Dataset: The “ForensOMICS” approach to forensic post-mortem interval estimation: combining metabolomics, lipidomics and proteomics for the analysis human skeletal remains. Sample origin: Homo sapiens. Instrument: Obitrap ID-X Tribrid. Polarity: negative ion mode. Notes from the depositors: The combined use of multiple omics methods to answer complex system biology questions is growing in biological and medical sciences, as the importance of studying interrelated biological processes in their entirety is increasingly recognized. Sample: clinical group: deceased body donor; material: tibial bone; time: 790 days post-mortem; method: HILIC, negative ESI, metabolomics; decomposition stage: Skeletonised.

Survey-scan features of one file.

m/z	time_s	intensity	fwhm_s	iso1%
575.068	120	6.5e4	6	-
635.484	120	4.9e4	6	46
701.072	120	4.1e4	6	-
455.336	120	3.4e4	7	-
744.605	120	3.3e4	7	-
755.463	120	3.3e4	10	-
715.032	120	3.2e4	7	-
415.268	120	2.9e4	8	-
358.012	120	2.8e4	11	-
557.476	120	2.7e4	4	-
513.327	121	9.2e4	6	29
627.462	121	7.8e4	5	-
539.091	121	7.8e4	7	54
373.201	121	7.5e4	10	-
642.428	121	7.2e4	8	-
729.433	121	6.8e4	4	-
593.475	121	6.5e4	11	-
625.466	121	6.0e4	6	-
638.487	121	5.7e4	10	-
699.073	121	5.5e4	8	-
700.074	121	4.5e4	6	-
577.065	121	4.4e4	5	-
485.067	121	4.1e4	4	-
983.692	121	3.9e4	4	70
549.304	121	3.8e4	4	-
845.313	121	3.5e4	6	-
879.297	121	3.3e4	3	-
480.994	121	3.1e4	10	-
567.086	121	3.0e4	7	-
510.099	122	7.4e4	5	-
653.084	122	5.3e4	6	35
839.356	122	5.2e4	4	63
576.322	122	5.1e4	4	-
395.315	122	3.9e4	13	-
813.592	122	3.9e4	4	-
941.736	122	3.2e4	6	-
559.330	122	3.2e4	3	-
585.508	122	3.2e4	5	-
961.440	122	3.0e4	6	-
624.107	122	3.0e4	3	-
